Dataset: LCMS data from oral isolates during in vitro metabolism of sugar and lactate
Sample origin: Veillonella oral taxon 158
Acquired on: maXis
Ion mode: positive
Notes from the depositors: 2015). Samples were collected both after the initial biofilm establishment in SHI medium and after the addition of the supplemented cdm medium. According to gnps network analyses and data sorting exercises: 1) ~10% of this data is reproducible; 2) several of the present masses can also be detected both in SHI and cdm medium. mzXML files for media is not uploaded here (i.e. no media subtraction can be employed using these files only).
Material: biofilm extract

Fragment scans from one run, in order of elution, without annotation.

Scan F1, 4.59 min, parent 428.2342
| m/z | rel. int. |
|---|---|
| 428.2309 | 999 |
| 338.1201 | 185 |
| 418.2488 | 161 |
| 245.2307 | 148 |
| 265.1769 | 145 |
| 370.9525 | 143 |
| 420.0457 | 143 |
| 180.0784 | 141 |
| 202.9553 | 141 |
| 211.1248 | 136 |
| 133.0849 | 134 |
| 143.0880 | 134 |
| 191.9438 | 127 |
| 418.1878 | 127 |
| 144.0776 | 121 |
| 350.1479 | 121 |
| 384.1812 | 121 |
| 203.1169 | 116 |

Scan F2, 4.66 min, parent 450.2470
| m/z | rel. int. |
|---|---|
| 450.2412 | 999 |
| 447.2262 | 184 |
| 392.1486 | 103 |
| 393.1463 | 103 |
| 183.0793 | 98 |
| 308.9984 | 93 |
| 166.0943 | 92 |
| 233.0627 | 92 |
| 435.0197 | 88 |
| 317.6572 | 86 |
| 439.7645 | 85 |
| 240.1154 | 84 |
| 329.1669 | 81 |
| 396.9992 | 81 |
| 360.9930 | 80 |
| 447.7274 | 79 |
| 322.9464 | 76 |
| 376.3730 | 76 |

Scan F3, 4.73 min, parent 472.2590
| m/z | rel. int. |
|---|---|
| 472.2547 | 999 |
| 379.0610 | 133 |
| 360.9060 | 128 |
| 470.7457 | 121 |
| 198.0744 | 116 |
| 391.9200 | 114 |
| 432.2305 | 114 |
| 262.0394 | 112 |
| 289.0883 | 112 |
| 156.1375 | 107 |
| 275.9397 | 107 |
| 276.1580 | 100 |
| 307.1854 | 98 |
| 469.7355 | 98 |
| 263.1165 | 97 |
| 337.1108 | 97 |
| 128.0661 | 93 |
| 403.1172 | 91 |

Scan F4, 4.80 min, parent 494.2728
| m/z | rel. int. |
|---|---|
| 494.2679 | 999 |
| 491.7848 | 232 |
| 210.1255 | 169 |
| 375.9832 | 160 |
| 244.0635 | 151 |
| 483.2666 | 151 |
| 248.9724 | 149 |
| 407.0067 | 145 |
| 259.0200 | 138 |
| 197.1317 | 134 |
| 254.1363 | 131 |
| 483.7755 | 129 |
| 450.0871 | 125 |
| 255.1557 | 123 |
| 135.0020 | 120 |
| 492.2871 | 120 |
| 267.9813 | 118 |
| 412.8533 | 116 |

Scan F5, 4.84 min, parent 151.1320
| m/z | rel. int. |
|---|---|
| 135.1044 | 999 |
| 151.1302 | 309 |
| 134.0962 | 211 |
| 120.0799 | 155 |
| 136.1083 | 85 |
| 112.0369 | 79 |
| 122.0948 | 79 |
| 124.0797 | 70 |
| 101.0043 | 63 |
| 118.9639 | 60 |
| 107.0733 | 57 |
| 110.9782 | 55 |
| 120.0233 | 54 |
| 135.0066 | 54 |
| 149.1257 | 54 |
| 119.0789 | 46 |
| 104.0491 | 45 |
| 113.9621 | 42 |

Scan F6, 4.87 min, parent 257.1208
| m/z | rel. int. |
|---|---|
| 257.1182 | 999 |
| 120.0784 | 100 |
| 103.0527 | 83 |
| 246.1291 | 78 |
| 185.0611 | 68 |
| 214.9154 | 67 |
| 188.1385 | 64 |
| 149.0130 | 63 |
| 225.0732 | 63 |
| 95.0135 | 62 |
| 190.0076 | 62 |
| 201.0715 | 62 |
| 223.1503 | 58 |
| 255.1239 | 56 |
| 175.0004 | 55 |
| 197.0702 | 55 |
| 241.1558 | 55 |
| 247.0667 | 55 |

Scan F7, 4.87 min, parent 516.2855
| m/z | rel. int. |
|---|---|
| 516.2808 | 999 |
| 513.8019 | 291 |
| 314.9990 | 161 |
| 389.6736 | 154 |
| 161.0674 | 152 |
| 363.1136 | 150 |
| 197.0841 | 146 |
| 505.3007 | 146 |
| 473.1277 | 143 |
| 475.0863 | 139 |
| 188.0976 | 137 |
| 399.0598 | 137 |
| 232.9260 | 130 |
| 513.2637 | 126 |
| 293.0882 | 123 |
| 485.7427 | 123 |
| 285.0220 | 119 |
| 197.9904 | 117 |

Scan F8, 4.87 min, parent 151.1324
| m/z | rel. int. |
|---|---|
| 135.1041 | 999 |
| 151.1297 | 254 |
| 134.0964 | 225 |
| 120.0796 | 218 |
| 136.1072 | 114 |
| 106.0656 | 76 |
| 110.0095 | 59 |
| 128.9844 | 50 |
| 121.0847 | 47 |
| 109.1051 | 45 |
| 118.0647 | 42 |
| 117.0656 | 36 |
| 105.0707 | 33 |
| 132.0012 | 31 |

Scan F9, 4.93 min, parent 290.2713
| m/z | rel. int. |
|---|---|
| 272.2551 | 999 |
| 272.1872 | 586 |
| 257.1231 | 507 |
| 171.9755 | 471 |
| 225.0750 | 463 |
| 273.2673 | 456 |
| 209.9092 | 441 |
| 214.2216 | 441 |
| 119.0898 | 427 |
| 266.9884 | 420 |
| 144.0800 | 391 |
| 159.0456 | 391 |
| 271.1310 | 347 |
| 161.1331 | 340 |
| 288.2570 | 340 |
| 228.2269 | 333 |
| 242.1644 | 333 |
| 269.0802 | 333 |

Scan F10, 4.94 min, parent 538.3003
| m/z | rel. int. |
|---|---|
| 538.2937 | 999 |
| 232.1309 | 235 |
| 347.9802 | 140 |
| 323.9952 | 135 |
| 192.0955 | 128 |
| 416.0377 | 124 |
| 414.5007 | 122 |
| 166.0944 | 117 |
| 535.8159 | 113 |
| 397.4752 | 109 |
| 322.1672 | 108 |
| 411.9156 | 108 |
| 439.3473 | 106 |
| 536.2902 | 104 |
| 224.9824 | 102 |
| 235.0784 | 102 |
| 259.9721 | 100 |
| 135.0020 | 98 |

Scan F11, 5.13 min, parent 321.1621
| m/z | rel. int. |
|---|---|
| 321.1596 | 999 |
| 105.0728 | 185 |
| 147.9589 | 138 |
| 208.9471 | 134 |
| 191.9354 | 128 |
| 299.6869 | 122 |
| 104.0552 | 120 |
| 281.0109 | 109 |
| 288.1618 | 107 |
| 131.0471 | 103 |
| 213.0582 | 101 |
| 202.0490 | 97 |
| 292.1247 | 97 |
| 265.1120 | 95 |
| 297.1360 | 91 |
| 148.1091 | 89 |
| 228.8405 | 89 |
| 165.9301 | 86 |

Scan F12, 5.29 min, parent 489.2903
| m/z | rel. int. |
|---|---|
| 307.1788 | 999 |
| 308.1821 | 549 |
| 187.1214 | 196 |
| 487.2880 | 165 |
| 486.2604 | 151 |
| 323.0966 | 136 |
| 337.9774 | 128 |
| 428.1194 | 124 |
| 308.9914 | 122 |
| 224.1264 | 120 |
| 121.0630 | 118 |
| 143.0332 | 116 |
| 395.9530 | 116 |
| 413.9376 | 116 |
| 103.0568 | 114 |
| 196.1214 | 111 |
| 202.1113 | 111 |
| 448.8549 | 111 |

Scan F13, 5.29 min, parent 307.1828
| m/z | rel. int. |
|---|---|
| 307.1783 | 999 |
| 305.1543 | 237 |
| 105.0677 | 235 |
| 103.0538 | 148 |
| 118.9465 | 139 |
| 222.1139 | 139 |
| 167.0164 | 137 |
| 221.8915 | 134 |
| 217.1208 | 130 |
| 236.8698 | 130 |
| 160.9815 | 123 |
| 189.0459 | 123 |
| 250.9482 | 121 |
| 112.1191 | 119 |
| 204.1194 | 116 |
| 235.0875 | 114 |
| 244.9223 | 114 |
| 153.9296 | 112 |

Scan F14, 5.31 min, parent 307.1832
| m/z | rel. int. |
|---|---|
| 307.1796 | 999 |
| 105.0705 | 352 |
| 103.0543 | 89 |
| 185.1064 | 58 |
| 203.1135 | 44 |
| 186.1089 | 29 |
| 269.0541 | 25 |
| 255.9924 | 22 |
| 183.0913 | 20 |
| 179.9957 | 20 |
| 277.2141 | 20 |
| 121.1028 | 20 |
| 102.0451 | 19 |
| 106.0739 | 19 |
| 169.0778 | 18 |
| 174.9899 | 18 |
| 221.9864 | 18 |
| 263.0909 | 18 |

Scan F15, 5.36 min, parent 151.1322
| m/z | rel. int. |
|---|---|
| 135.1048 | 999 |
| 134.0964 | 327 |
| 151.1307 | 248 |
| 136.1092 | 90 |
| 119.0289 | 52 |
| 95.0736 | 51 |
| 119.0767 | 48 |
| 115.0502 | 47 |
| 120.0794 | 47 |
| 107.0732 | 45 |
| 128.9889 | 41 |
| 128.0210 | 40 |
| 133.0872 | 40 |
| 146.8354 | 40 |
| 94.0672 | 38 |
| 110.0091 | 37 |
| 121.0853 | 36 |
| 122.0376 | 35 |

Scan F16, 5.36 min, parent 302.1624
| m/z | rel. int. |
|---|---|
| 302.1588 | 999 |
| 300.2804 | 245 |
| 172.1222 | 178 |
| 209.1658 | 178 |
| 204.0938 | 172 |
| 223.1205 | 147 |
| 147.9590 | 145 |
| 212.0627 | 138 |
| 107.9812 | 127 |
| 161.1002 | 127 |
| 205.9346 | 127 |
| 255.0284 | 125 |
| 283.0296 | 116 |
| 264.9825 | 114 |
| 289.0883 | 114 |
| 248.9471 | 112 |
| 105.0727 | 109 |
| 286.2227 | 107 |

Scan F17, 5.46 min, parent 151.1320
| m/z | rel. int. |
|---|---|
| 135.1034 | 999 |
| 151.1317 | 306 |
| 134.0969 | 235 |
| 136.1086 | 116 |
| 132.0080 | 82 |
| 120.0816 | 80 |
| 128.0751 | 57 |
| 129.0409 | 51 |
| 60.9596 | 47 |
| 133.0436 | 46 |
| 144.0824 | 46 |
| 91.0517 | 43 |
| 133.9749 | 38 |
| 121.0897 | 37 |
| 117.0549 | 35 |
| 112.9932 | 33 |
| 149.1306 | 33 |
| 129.0680 | 32 |

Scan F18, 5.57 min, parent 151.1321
| m/z | rel. int. |
|---|---|
| 135.1044 | 999 |
| 134.0964 | 351 |
| 151.1315 | 277 |
| 136.1075 | 170 |
| 120.0800 | 130 |
| 132.0036 | 74 |
| 122.0985 | 72 |
| 103.0528 | 46 |
| 106.0657 | 45 |
| 115.0497 | 45 |
| 127.9896 | 45 |
| 132.9656 | 45 |
| 91.0688 | 43 |
| 130.9675 | 42 |
| 107.0692 | 41 |
| 137.1121 | 39 |
| 128.0166 | 38 |
| 133.1079 | 37 |

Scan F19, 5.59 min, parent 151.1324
| m/z | rel. int. |
|---|---|
| 135.1042 | 999 |
| 134.0958 | 306 |
| 151.1316 | 206 |
| 120.0809 | 152 |
| 136.1062 | 151 |
| 107.0726 | 57 |
| 91.0536 | 41 |
| 133.0942 | 35 |
| 122.1023 | 34 |
| 115.0567 | 31 |

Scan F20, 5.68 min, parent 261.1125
| m/z | rel. int. |
|---|---|
| 261.1114 | 999 |
| 259.2603 | 159 |
| 196.9976 | 145 |
| 255.9607 | 145 |
| 132.9014 | 132 |
| 166.8673 | 132 |
| 170.0598 | 130 |
| 179.0012 | 128 |
| 173.0106 | 123 |
| 195.0194 | 121 |
| 190.1559 | 115 |
| 244.9162 | 113 |
| 259.1770 | 113 |
| 169.0157 | 111 |
| 230.0586 | 111 |
| 172.9687 | 108 |
| 189.0378 | 106 |
| 237.1825 | 106 |

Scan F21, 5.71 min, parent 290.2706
| m/z | rel. int. |
|---|---|
| 290.2693 | 999 |
| 178.9506 | 103 |
| 118.0905 | 84 |
| 141.9595 | 84 |
| 182.0736 | 80 |
| 276.3367 | 79 |
| 269.0378 | 76 |
| 175.1058 | 75 |
| 202.1283 | 73 |
| 274.2136 | 73 |
| 179.1157 | 71 |
| 249.1036 | 69 |
| 106.0917 | 68 |
| 147.1178 | 68 |
| 272.2564 | 64 |
| 254.2454 | 59 |
| 139.1142 | 57 |
| 178.9985 | 57 |

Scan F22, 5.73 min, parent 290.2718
| m/z | rel. int. |
|---|---|
| 118.0850 | 999 |
| 119.0941 | 861 |
| 113.0440 | 826 |
| 218.0397 | 826 |
| 125.9422 | 758 |
| 248.9064 | 758 |
| 217.9868 | 735 |
| 110.0634 | 723 |
| 132.9656 | 723 |
| 210.1255 | 712 |
| 221.0475 | 712 |
| 249.1168 | 712 |
| 267.9388 | 712 |
| 118.9443 | 700 |
| 205.9975 | 700 |
| 247.1042 | 700 |
| 107.0424 | 689 |
| 203.1056 | 689 |

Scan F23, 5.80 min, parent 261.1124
| m/z | rel. int. |
|---|---|
| 209.0680 | 999 |
| 201.1053 | 854 |
| 186.0859 | 818 |
| 179.0276 | 807 |
| 207.9931 | 782 |
| 229.0965 | 770 |
| 235.9946 | 746 |
| 166.0456 | 734 |
| 146.9995 | 722 |
| 198.0211 | 710 |
| 210.0908 | 698 |
| 197.0785 | 686 |
| 237.0260 | 686 |
| 242.2107 | 686 |
| 135.0875 | 674 |
| 237.1180 | 674 |
| 245.1247 | 674 |
| 259.1501 | 674 |

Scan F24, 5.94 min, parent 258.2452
| m/z | rel. int. |
|---|---|
| 258.2429 | 999 |
| 196.9669 | 150 |
| 209.0307 | 135 |
| 239.1758 | 129 |
| 184.1176 | 125 |
| 228.9672 | 114 |
| 196.1104 | 110 |
| 120.0844 | 103 |
| 151.1106 | 103 |
| 202.9186 | 103 |
| 103.0791 | 101 |
| 123.0709 | 101 |
| 199.0954 | 101 |
| 256.1295 | 101 |
| 127.9693 | 99 |
| 167.0216 | 99 |
| 177.0071 | 99 |
| 237.1120 | 99 |

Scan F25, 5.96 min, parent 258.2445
| m/z | rel. int. |
|---|---|
| 258.2426 | 999 |
| 228.0841 | 491 |
| 187.0755 | 308 |
| 198.9606 | 291 |
| 165.9816 | 278 |
| 205.1815 | 278 |
| 229.0907 | 278 |
| 97.9890 | 265 |
| 245.1031 | 261 |
| 256.1331 | 261 |
| 145.0780 | 243 |
| 178.9879 | 239 |
| 200.1189 | 239 |
| 195.9599 | 235 |
| 229.1148 | 235 |
| 231.1587 | 235 |
| 129.0274 | 230 |
| 217.0476 | 230 |

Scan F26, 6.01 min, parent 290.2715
| m/z | rel. int. |
|---|---|
| 290.2684 | 999 |
| 228.2313 | 280 |
| 229.2354 | 75 |
| 102.0902 | 63 |
| 272.2543 | 44 |
| 103.1013 | 28 |
| 187.9940 | 27 |
| 270.0508 | 26 |
| 177.9297 | 24 |
| 212.9535 | 24 |
| 222.9928 | 23 |
| 213.9770 | 21 |
| 146.0841 | 20 |
| 146.1322 | 20 |
| 273.2555 | 20 |
| 184.2082 | 20 |
| 216.1309 | 19 |
| 230.1009 | 19 |

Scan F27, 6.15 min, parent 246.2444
| m/z | rel. int. |
|---|---|
| 246.2425 | 999 |
| 226.2126 | 234 |
| 244.2264 | 113 |
| 176.0076 | 111 |
| 226.2589 | 111 |
| 145.9903 | 105 |
| 228.2288 | 103 |
| 207.9904 | 100 |
| 170.0107 | 97 |
| 207.1303 | 97 |
| 223.0642 | 97 |
| 164.0412 | 96 |
| 102.1014 | 91 |
| 183.1198 | 91 |
| 231.0589 | 91 |
| 159.0958 | 89 |
| 229.1178 | 89 |
| 229.2292 | 89 |

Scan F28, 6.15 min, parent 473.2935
| m/z | rel. int. |
|---|---|
| 291.1841 | 999 |
| 292.1893 | 332 |
| 187.1180 | 191 |
| 457.5062 | 147 |
| 380.7292 | 139 |
| 160.1091 | 133 |
| 106.0727 | 129 |
| 313.0876 | 129 |
| 122.0662 | 125 |
| 302.2352 | 125 |
| 364.9630 | 125 |
| 373.3445 | 125 |
| 159.0632 | 123 |
| 165.9688 | 121 |
| 339.2630 | 121 |
| 232.1674 | 119 |
| 186.1159 | 117 |
| 356.9886 | 117 |

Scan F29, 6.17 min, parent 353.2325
| m/z | rel. int. |
|---|---|
| 353.2294 | 999 |
| 248.8938 | 129 |
| 193.0234 | 121 |
| 332.2105 | 110 |
| 211.0756 | 106 |
| 293.1700 | 104 |
| 206.0803 | 100 |
| 198.0212 | 98 |
| 213.0173 | 98 |
| 351.1765 | 98 |
| 203.9858 | 96 |
| 252.0023 | 96 |
| 311.0589 | 94 |
| 295.1566 | 92 |
| 296.9372 | 92 |
| 327.8863 | 90 |
| 330.0810 | 90 |
| 157.9156 | 86 |

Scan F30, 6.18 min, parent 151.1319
| m/z | rel. int. |
|---|---|
| 135.1030 | 999 |
| 151.1301 | 306 |
| 134.0974 | 244 |
| 136.1064 | 198 |
| 120.0817 | 89 |
| 132.0035 | 74 |
| 106.0669 | 54 |
| 137.1121 | 52 |
| 123.0422 | 51 |
| 93.0547 | 43 |
| 94.0730 | 42 |
| 115.0716 | 39 |
| 148.1164 | 38 |
| 121.0743 | 35 |

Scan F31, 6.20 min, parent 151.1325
| m/z | rel. int. |
|---|---|
| 135.1037 | 999 |
| 151.1306 | 289 |
| 134.0971 | 160 |
| 120.0800 | 114 |
| 136.1084 | 112 |
| 132.0047 | 91 |
| 122.0948 | 40 |
| 123.0731 | 34 |
| 108.0791 | 33 |
| 109.0323 | 31 |

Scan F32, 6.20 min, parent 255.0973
| m/z | rel. int. |
|---|---|
| 255.0955 | 999 |
| 105.0706 | 201 |
| 229.0002 | 129 |
| 230.9861 | 104 |
| 252.7232 | 100 |
| 191.0982 | 89 |
| 182.1058 | 83 |
| 197.0059 | 83 |
| 213.0754 | 82 |
| 151.0328 | 80 |
| 194.9971 | 80 |
| 133.0826 | 76 |
| 175.0452 | 76 |
| 165.9020 | 73 |
| 237.0874 | 73 |
| 215.0175 | 71 |
| 151.1228 | 68 |
| 207.0987 | 68 |

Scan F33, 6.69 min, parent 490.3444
| m/z | rel. int. |
|---|---|
| 490.3405 | 999 |
| 370.2820 | 177 |
| 250.1757 | 155 |
| 425.0450 | 153 |
| 121.0626 | 148 |
| 306.9554 | 148 |
| 487.3496 | 146 |
| 341.8964 | 135 |
| 371.2903 | 133 |
| 408.9644 | 133 |
| 388.0059 | 131 |
| 371.2594 | 129 |
| 136.9141 | 126 |
| 246.9010 | 126 |
| 425.1927 | 124 |
| 367.2096 | 122 |
| 422.3004 | 122 |
| 394.0625 | 120 |

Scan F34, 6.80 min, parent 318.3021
| m/z | rel. int. |
|---|---|
| 318.3008 | 999 |
| 117.0721 | 189 |
| 292.0263 | 149 |
| 173.1336 | 140 |
| 175.1084 | 135 |
| 304.9503 | 135 |
| 224.0997 | 131 |
| 237.0783 | 131 |
| 118.0929 | 129 |
| 257.9353 | 129 |
| 279.2324 | 127 |
| 274.2531 | 124 |
| 180.1052 | 122 |
| 105.0687 | 118 |
| 300.2973 | 118 |
| 260.0620 | 115 |
| 279.2990 | 111 |
| 257.1528 | 109 |

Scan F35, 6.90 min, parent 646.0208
| m/z | rel. int. |
|---|---|
| 644.0125 | 999 |
| 549.5482 | 75 |
| 357.0190 | 63 |
| 285.8730 | 53 |
| 395.0194 | 53 |
| 144.0754 | 52 |
| 284.1125 | 52 |
| 552.0751 | 52 |
| 435.0035 | 51 |
| 400.9829 | 49 |
| 401.9040 | 46 |
| 496.9038 | 46 |
| 178.9986 | 45 |
| 317.1293 | 45 |
| 530.5452 | 45 |
| 163.0869 | 44 |
| 393.0324 | 44 |
| 295.1227 | 43 |

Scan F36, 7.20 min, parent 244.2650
| m/z | rel. int. |
|---|---|
| 244.2631 | 999 |
| 177.1078 | 144 |
| 141.1250 | 137 |
| 189.1337 | 137 |
| 170.0471 | 135 |
| 169.0002 | 131 |
| 120.9825 | 129 |
| 222.0370 | 129 |
| 157.0167 | 123 |
| 115.0546 | 119 |
| 119.0877 | 112 |
| 157.0841 | 112 |
| 150.0483 | 106 |
| 187.1436 | 96 |
| 198.9719 | 92 |
| 209.1603 | 90 |
| 226.1752 | 90 |
| 227.2540 | 85 |

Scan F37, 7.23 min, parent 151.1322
| m/z | rel. int. |
|---|---|
| 135.1042 | 999 |
| 134.0960 | 390 |
| 151.1311 | 320 |
| 136.1079 | 113 |
| 120.0790 | 107 |
| 122.0971 | 57 |
| 122.0641 | 41 |
| 134.8795 | 41 |
| 105.0320 | 37 |
| 119.0008 | 34 |
| 121.0876 | 34 |
| 148.1124 | 33 |
| 107.0713 | 32 |
| 119.0705 | 32 |
| 128.0189 | 30 |

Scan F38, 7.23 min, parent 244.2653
| m/z | rel. int. |
|---|---|
| 244.2633 | 999 |
| 180.1266 | 145 |
| 214.1343 | 140 |
| 206.0434 | 125 |
| 226.9750 | 120 |
| 131.0062 | 118 |
| 198.9242 | 113 |
| 105.0667 | 110 |
| 232.0280 | 106 |
| 154.0730 | 104 |
| 163.1097 | 104 |
| 242.2564 | 104 |
| 122.0135 | 101 |
| 207.1418 | 99 |
| 160.9892 | 87 |
| 226.2111 | 87 |
| 180.9128 | 83 |
| 238.1337 | 83 |

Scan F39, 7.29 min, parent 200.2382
| m/z | rel. int. |
|---|---|
| 200.2367 | 999 |
| 176.9727 | 94 |
| 159.1938 | 83 |
| 122.9495 | 82 |
| 123.1173 | 82 |
| 158.9701 | 82 |
| 102.0893 | 79 |
| 112.9869 | 74 |
| 184.0069 | 71 |
| 198.1165 | 71 |
| 181.9852 | 68 |
| 156.9793 | 67 |
| 175.0110 | 67 |
| 198.1362 | 63 |
| 122.9937 | 57 |
| 160.9967 | 56 |
| 113.9642 | 48 |
| 177.9722 | 45 |

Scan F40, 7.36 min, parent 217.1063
| m/z | rel. int. |
|---|---|
| 217.1043 | 999 |
| 187.1246 | 103 |
| 133.0643 | 102 |
| 148.0099 | 99 |
| 174.0540 | 99 |
| 161.1104 | 87 |
| 174.9689 | 83 |
| 177.1369 | 82 |
| 128.9822 | 80 |
| 207.1761 | 77 |
| 103.0528 | 68 |
| 177.0071 | 66 |
| 208.0134 | 64 |
| 193.0014 | 55 |

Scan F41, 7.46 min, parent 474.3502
| m/z | rel. int. |
|---|---|
| 474.3481 | 999 |
| 179.9958 | 186 |
| 229.0396 | 168 |
| 322.0068 | 151 |
| 386.4709 | 144 |
| 460.4953 | 140 |
| 420.1522 | 137 |
| 280.9046 | 129 |
| 416.2289 | 122 |
| 398.7144 | 117 |
| 268.9172 | 115 |
| 393.0993 | 115 |
| 313.8483 | 111 |
| 418.5016 | 111 |
| 144.9918 | 109 |
| 433.2204 | 104 |
| 420.9725 | 102 |
| 457.5490 | 102 |

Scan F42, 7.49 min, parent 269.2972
| m/z | rel. int. |
|---|---|
| 269.2946 | 999 |
| 254.2498 | 212 |
| 213.2285 | 136 |
| 130.1568 | 135 |
| 188.0950 | 106 |
| 139.0039 | 105 |
| 246.9887 | 97 |
| 178.0201 | 91 |
| 186.9232 | 89 |
| 211.0527 | 89 |
| 256.9711 | 86 |
| 211.9905 | 82 |
| 220.8997 | 82 |
| 229.9078 | 81 |
| 215.1723 | 79 |
| 267.1917 | 79 |
| 147.1203 | 76 |
| 186.9912 | 76 |

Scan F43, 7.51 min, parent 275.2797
| m/z | rel. int. |
|---|---|
| 275.2777 | 999 |
| 120.9978 | 654 |
| 227.0688 | 629 |
| 224.9467 | 620 |
| 213.0958 | 611 |
| 102.0974 | 551 |
| 173.1441 | 534 |
| 206.2605 | 517 |
| 192.9377 | 500 |
| 216.9186 | 500 |
| 230.0979 | 491 |
| 130.0626 | 465 |
| 235.1255 | 465 |
| 256.2641 | 456 |
| 241.9291 | 439 |
| 250.9389 | 422 |
| 203.0688 | 413 |
| 217.0711 | 413 |

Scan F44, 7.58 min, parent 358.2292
| m/z | rel. int. |
|---|---|
| 358.2281 | 999 |
| 342.1969 | 130 |
| 333.2381 | 102 |
| 109.1010 | 99 |
| 167.9695 | 88 |
| 187.1872 | 87 |
| 218.9518 | 85 |
| 346.1748 | 84 |
| 163.0741 | 83 |
| 136.1166 | 77 |
| 193.1342 | 77 |
| 305.2355 | 77 |
| 321.9246 | 76 |
| 161.0170 | 74 |
| 200.2062 | 73 |
| 348.1661 | 73 |
| 237.1366 | 72 |
| 198.0942 | 69 |

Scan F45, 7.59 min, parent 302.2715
| m/z | rel. int. |
|---|---|
| 302.2679 | 999 |
| 300.2899 | 315 |
| 242.2493 | 295 |
| 234.0727 | 104 |
| 243.2217 | 93 |
| 271.0656 | 92 |
| 148.0051 | 90 |
| 154.1545 | 86 |
| 134.0856 | 84 |
| 183.9826 | 80 |
| 217.9282 | 79 |
| 244.2564 | 78 |
| 198.0662 | 77 |
| 179.9477 | 74 |
| 204.9193 | 74 |
| 161.0574 | 69 |
| 227.9114 | 67 |
| 227.9355 | 67 |

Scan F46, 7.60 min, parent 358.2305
| m/z | rel. int. |
|---|---|
| 358.2262 | 999 |
| 342.1944 | 170 |
| 343.1989 | 153 |
| 137.0493 | 91 |
| 331.0727 | 79 |
| 344.1978 | 75 |
| 217.1268 | 65 |
| 279.9413 | 65 |
| 270.1490 | 62 |
| 164.1254 | 61 |
| 173.1153 | 60 |
| 225.1019 | 60 |
| 355.8841 | 60 |
| 237.1335 | 57 |
| 98.9765 | 56 |
| 258.9753 | 56 |
| 275.9301 | 55 |
| 295.9232 | 55 |

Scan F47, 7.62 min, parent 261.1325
| m/z | rel. int. |
|---|---|
| 261.1310 | 999 |
| 137.0074 | 153 |
| 223.1802 | 143 |
| 144.0897 | 134 |
| 208.1427 | 134 |
| 237.0937 | 134 |
| 154.1323 | 120 |
| 171.0139 | 120 |
| 134.0948 | 113 |
| 145.0972 | 111 |
| 162.9471 | 106 |
| 214.0994 | 106 |
| 259.0362 | 106 |
| 181.0761 | 104 |
| 139.0016 | 102 |
| 259.1739 | 102 |
| 143.8843 | 99 |
| 223.8794 | 97 |

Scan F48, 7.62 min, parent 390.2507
| m/z | rel. int. |
|---|---|
| 390.2479 | 999 |
| 146.0641 | 181 |
| 136.0191 | 112 |
| 301.9517 | 95 |
| 333.0819 | 94 |
| 336.0961 | 91 |
| 338.2010 | 91 |
| 338.0107 | 90 |
| 149.0141 | 87 |
| 348.1327 | 83 |
| 360.0112 | 79 |
| 105.0696 | 78 |
| 124.0155 | 77 |
| 301.0808 | 77 |
| 341.2492 | 75 |
| 355.9458 | 75 |
| 130.0643 | 74 |
| 212.1537 | 74 |

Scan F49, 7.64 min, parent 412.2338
| m/z | rel. int. |
|---|---|
| 412.2287 | 999 |
| 119.0835 | 313 |
| 268.8487 | 159 |
| 241.0602 | 135 |
| 252.8911 | 127 |
| 317.9697 | 121 |
| 312.9751 | 120 |
| 364.2981 | 120 |
| 329.0841 | 113 |
| 133.0621 | 110 |
| 394.3354 | 108 |
| 325.9902 | 106 |
| 216.0959 | 104 |
| 262.8877 | 104 |
| 382.0703 | 104 |
| 202.0945 | 103 |
| 204.0969 | 103 |
| 281.1435 | 99 |

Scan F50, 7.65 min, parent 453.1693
| m/z | rel. int. |
|---|---|
| 453.1671 | 999 |
| 332.0621 | 153 |
| 451.0801 | 151 |
| 229.1089 | 148 |
| 229.0757 | 144 |
| 451.2069 | 141 |
| 282.1802 | 139 |
| 360.0335 | 139 |
| 386.9406 | 137 |
| 184.1122 | 132 |
| 178.9826 | 130 |
| 105.0708 | 125 |
| 321.0076 | 125 |
| 173.0761 | 123 |
| 212.1354 | 114 |
| 254.9525 | 114 |
| 171.8060 | 109 |
| 341.2382 | 104 |

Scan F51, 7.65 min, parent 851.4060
| m/z | rel. int. |
|---|---|
| 437.1944 | 999 |
| 438.1950 | 437 |
| 439.1973 | 106 |
| 644.0052 | 87 |
| 539.7666 | 42 |
| 229.0787 | 31 |
| 358.8111 | 31 |

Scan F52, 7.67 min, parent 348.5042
| m/z | rel. int. |
|---|---|
| 186.1287 | 999 |
| 307.1089 | 154 |
| 188.1305 | 143 |
| 170.1197 | 140 |
| 236.9711 | 136 |
| 245.9451 | 131 |
| 282.9093 | 131 |
| 228.9220 | 129 |
| 253.9619 | 125 |
| 121.0656 | 122 |
| 250.9484 | 122 |
| 298.1045 | 122 |
| 104.0512 | 120 |
| 316.9377 | 120 |
| 221.1008 | 118 |
| 259.0553 | 118 |
| 301.2119 | 118 |
| 187.1353 | 116 |

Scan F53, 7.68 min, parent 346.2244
| m/z | rel. int. |
|---|---|
| 186.1308 | 999 |
| 187.1363 | 352 |
| 344.2170 | 143 |
| 344.3095 | 119 |
| 188.9339 | 114 |
| 211.1423 | 104 |
| 252.0752 | 104 |
| 235.0785 | 102 |
| 284.0855 | 102 |
| 329.2140 | 102 |
| 206.1033 | 100 |
| 296.1833 | 99 |
| 121.0175 | 97 |
| 171.0138 | 95 |
| 203.1072 | 95 |
| 219.0902 | 95 |
| 259.8984 | 95 |
| 221.1068 | 92 |

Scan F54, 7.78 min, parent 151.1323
| m/z | rel. int. |
|---|---|
| 135.1042 | 999 |
| 134.0961 | 333 |
| 136.1088 | 213 |
| 151.1312 | 188 |
| 120.0806 | 63 |
| 132.0012 | 38 |
| 121.0854 | 35 |
| 133.0874 | 31 |

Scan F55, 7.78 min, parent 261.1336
| m/z | rel. int. |
|---|---|
| 261.1310 | 999 |
| 98.9686 | 215 |
| 232.0491 | 197 |
| 196.9920 | 194 |
| 212.9274 | 188 |
| 215.0059 | 188 |
| 222.0280 | 185 |
| 220.9321 | 182 |
| 233.1084 | 182 |
| 205.9947 | 173 |
| 223.0523 | 173 |
| 248.0531 | 173 |
| 221.1629 | 167 |
| 237.0293 | 167 |
| 178.0890 | 164 |
| 219.1402 | 161 |
| 227.1429 | 161 |
| 259.1218 | 161 |

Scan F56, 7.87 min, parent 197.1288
| m/z | rel. int. |
|---|---|
| 167.0696 | 999 |
| 95.0496 | 357 |
| 149.0565 | 353 |
| 168.0721 | 281 |
| 121.0287 | 276 |
| 195.0981 | 151 |
| 194.0839 | 132 |
| 123.0820 | 123 |
| 142.0828 | 121 |
| 150.0580 | 117 |
| 169.1658 | 115 |
| 178.9985 | 111 |
| 147.9809 | 108 |
| 134.9904 | 104 |
| 96.0523 | 98 |
| 176.9833 | 87 |
| 163.0918 | 81 |
| 193.9869 | 77 |

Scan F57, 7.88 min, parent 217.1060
| m/z | rel. int. |
|---|---|
| 217.1040 | 999 |
| 119.0161 | 119 |
| 181.0226 | 112 |
| 149.0602 | 97 |
| 124.9882 | 90 |
| 193.0208 | 87 |
| 128.9890 | 79 |
| 159.0909 | 78 |
| 214.9973 | 78 |
| 107.0919 | 68 |
| 174.9901 | 60 |
| 193.0014 | 59 |
| 151.0422 | 57 |
| 134.9350 | 55 |
| 179.9931 | 55 |

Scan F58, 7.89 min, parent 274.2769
| m/z | rel. int. |
|---|---|
| 274.2737 | 999 |
| 231.2224 | 106 |
| 133.0988 | 105 |
| 172.0696 | 103 |
| 192.9379 | 103 |
| 179.9691 | 102 |
| 130.0490 | 97 |
| 121.0263 | 95 |
| 233.0447 | 95 |
| 130.8901 | 94 |
| 235.1396 | 92 |
| 97.9674 | 89 |
| 139.1354 | 89 |
| 193.9759 | 88 |
| 272.2959 | 88 |
| 197.0089 | 82 |
| 233.8353 | 80 |
| 244.0792 | 80 |

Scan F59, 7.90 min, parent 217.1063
| m/z | rel. int. |
|---|---|
| 217.1037 | 999 |
| 174.9901 | 285 |
| 201.0576 | 143 |
| 105.0321 | 136 |
| 131.9968 | 134 |
| 186.1133 | 126 |
| 169.9979 | 117 |
| 187.1328 | 107 |
| 139.0087 | 100 |
| 135.9262 | 96 |
| 189.0598 | 94 |
| 104.9057 | 89 |
| 122.0136 | 87 |
| 114.9181 | 85 |
| 205.0562 | 85 |
| 175.1086 | 77 |
| 200.0036 | 66 |

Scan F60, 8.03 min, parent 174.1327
| m/z | rel. int. |
|---|---|
| 174.1306 | 999 |
| 132.0003 | 170 |
| 146.0818 | 142 |
| 161.0650 | 123 |
| 89.9386 | 120 |
| 161.9755 | 111 |
| 146.0649 | 108 |
| 132.9623 | 102 |
| 150.0158 | 89 |
| 137.9641 | 82 |
| 149.0554 | 82 |
| 122.0201 | 76 |
| 133.9336 | 63 |
| 153.0126 | 57 |
| 120.0561 | 56 |
| 120.0714 | 49 |

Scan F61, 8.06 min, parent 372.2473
| m/z | rel. int. |
|---|---|
| 372.2420 | 999 |
| 356.2126 | 224 |
| 348.9985 | 65 |
| 135.0021 | 62 |
| 268.2650 | 62 |
| 273.2655 | 59 |
| 332.3922 | 59 |
| 231.0318 | 58 |
| 284.0118 | 58 |
| 191.9881 | 55 |
| 306.9556 | 55 |
| 355.9531 | 54 |
| 247.9342 | 54 |
| 130.9994 | 53 |
| 293.1737 | 53 |
| 357.2141 | 53 |
| 160.1369 | 51 |
| 173.9727 | 50 |

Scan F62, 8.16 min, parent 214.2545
| m/z | rel. int. |
|---|---|
| 214.2524 | 999 |
| 183.0929 | 127 |
| 157.0092 | 122 |
| 130.9971 | 104 |
| 193.0180 | 100 |
| 145.0013 | 97 |
| 183.0067 | 92 |
| 141.0504 | 90 |
| 174.9900 | 89 |
| 198.1222 | 89 |
| 205.0618 | 84 |
| 173.1572 | 82 |
| 198.0914 | 77 |
| 126.8977 | 69 |
| 193.9980 | 62 |
| 212.0803 | 59 |
| 125.9825 | 49 |

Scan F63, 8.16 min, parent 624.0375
| m/z | rel. int. |
|---|---|
| 622.0300 | 999 |
| 540.0056 | 168 |
| 477.9891 | 66 |
| 475.9921 | 65 |
| 331.9502 | 61 |
| 393.9700 | 60 |
| 558.0157 | 49 |
| 413.9778 | 43 |
| 415.9752 | 32 |

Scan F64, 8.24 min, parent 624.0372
| m/z | rel. int. |
|---|---|
| 622.0299 | 999 |
| 540.0073 | 123 |
| 477.9877 | 61 |
| 558.0114 | 43 |
| 393.9712 | 41 |
| 624.0304 | 40 |
| 331.9537 | 39 |
| 475.9903 | 37 |
| 413.9798 | 35 |
| 541.0053 | 34 |
| 269.9391 | 33 |

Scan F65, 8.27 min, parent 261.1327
| m/z | rel. int. |
|---|---|
| 261.1298 | 999 |
| 205.9576 | 102 |
| 232.9717 | 98 |
| 234.9443 | 92 |
| 165.0062 | 91 |
| 188.0213 | 80 |
| 220.1106 | 79 |
| 91.0555 | 78 |
| 105.0667 | 69 |
| 167.0654 | 68 |
| 197.9709 | 68 |
| 249.1923 | 68 |
| 220.9322 | 66 |
| 259.2877 | 66 |
| 186.9830 | 63 |
| 259.1610 | 62 |
| 259.0905 | 43 |
| 199.2105 | 37 |

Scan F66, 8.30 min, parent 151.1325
| m/z | rel. int. |
|---|---|
| 135.1041 | 999 |
| 134.0967 | 313 |
| 151.1295 | 197 |
| 136.1086 | 173 |
| 120.0802 | 107 |
| 122.0942 | 44 |

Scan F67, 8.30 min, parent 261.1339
| m/z | rel. int. |
|---|---|
| 261.1313 | 999 |
| 146.9996 | 116 |
| 223.0463 | 114 |
| 202.0181 | 109 |
| 131.9601 | 106 |
| 204.1394 | 105 |
| 99.9749 | 103 |
| 203.1410 | 101 |
| 239.0374 | 101 |
| 103.0548 | 100 |
| 179.0970 | 92 |
| 116.9925 | 82 |
| 178.0094 | 82 |
| 222.1890 | 80 |
| 119.0833 | 79 |
| 199.0673 | 79 |
| 210.9659 | 79 |
| 243.2155 | 79 |

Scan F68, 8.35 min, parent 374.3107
| m/z | rel. int. |
|---|---|
| 374.3068 | 999 |
| 200.1994 | 523 |
| 149.0601 | 297 |
| 201.2043 | 215 |
| 337.0125 | 162 |
| 169.0882 | 160 |
| 116.0559 | 158 |
| 235.1609 | 156 |
| 273.0859 | 144 |
| 298.2615 | 140 |
| 354.0469 | 133 |
| 208.1513 | 131 |
| 355.1562 | 129 |
| 291.8938 | 127 |
| 358.0161 | 125 |
| 256.9679 | 119 |
| 107.0836 | 111 |
| 105.0300 | 103 |

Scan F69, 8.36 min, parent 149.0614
| m/z | rel. int. |
|---|---|
| 135.1042 | 999 |
| 134.0966 | 366 |
| 149.0604 | 141 |
| 136.1060 | 123 |
| 105.0330 | 102 |
| 120.0810 | 76 |

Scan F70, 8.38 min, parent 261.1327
| m/z | rel. int. |
|---|---|
| 217.1534 | 999 |
| 245.1608 | 872 |
| 252.9292 | 672 |
| 211.1453 | 600 |
| 243.2078 | 572 |
| 101.9487 | 563 |
| 147.1107 | 563 |
| 147.0793 | 545 |
| 130.0740 | 500 |
| 105.0341 | 472 |
| 163.0691 | 472 |
| 131.0541 | 463 |
| 222.1854 | 454 |
| 258.1497 | 454 |
| 187.1437 | 418 |
| 189.1529 | 409 |
| 252.0690 | 409 |
| 245.9328 | 400 |

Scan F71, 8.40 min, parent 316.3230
| m/z | rel. int. |
|---|---|
| 149.0602 | 999 |
| 316.3228 | 567 |
| 105.0328 | 300 |
| 150.0612 | 223 |
| 299.3119 | 147 |
| 139.1260 | 112 |
| 294.9141 | 96 |
| 296.7043 | 95 |
| 308.9217 | 95 |
| 209.0481 | 93 |
| 182.0764 | 92 |
| 172.1165 | 90 |
| 207.9618 | 90 |
| 224.1058 | 89 |
| 297.1878 | 89 |
| 181.1404 | 87 |
| 298.2901 | 87 |
| 276.0491 | 84 |

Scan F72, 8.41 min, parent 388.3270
| m/z | rel. int. |
|---|---|
| 388.3234 | 999 |
| 228.2331 | 324 |
| 229.2344 | 75 |
| 336.0633 | 49 |
| 184.2091 | 44 |
| 340.0444 | 37 |
| 228.9974 | 34 |
| 305.9173 | 33 |
| 371.0333 | 32 |
| 335.1008 | 31 |
| 174.1118 | 30 |
| 253.1127 | 30 |
| 212.0021 | 29 |
| 136.9305 | 28 |
| 186.0969 | 28 |
| 332.0113 | 28 |
| 345.0131 | 28 |
| 102.0917 | 27 |

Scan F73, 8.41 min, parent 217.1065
| m/z | rel. int. |
|---|---|
| 217.1058 | 999 |
| 160.9961 | 126 |
| 165.1596 | 116 |
| 177.0045 | 106 |
| 174.9953 | 98 |
| 104.0046 | 93 |
| 206.1348 | 92 |
| 178.9932 | 89 |
| 187.0130 | 87 |
| 105.0341 | 82 |
| 147.9833 | 82 |
| 162.0236 | 81 |
| 133.9313 | 74 |
| 197.1234 | 68 |
| 215.2220 | 61 |
| 170.0964 | 50 |
| 161.8767 | 45 |
| 179.9744 | 42 |

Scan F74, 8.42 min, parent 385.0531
| m/z | rel. int. |
|---|---|
| 228.2311 | 999 |
| 172.1162 | 277 |
| 286.0401 | 205 |
| 385.0481 | 196 |
| 239.1144 | 157 |
| 177.1634 | 128 |
| 328.1245 | 128 |
| 332.0040 | 124 |
| 361.0273 | 121 |
| 349.2661 | 119 |
| 197.1290 | 115 |
| 102.0913 | 112 |
| 173.1416 | 110 |
| 150.9517 | 104 |
| 343.1395 | 104 |
| 383.3278 | 103 |
| 168.1708 | 99 |
| 98.9746 | 97 |
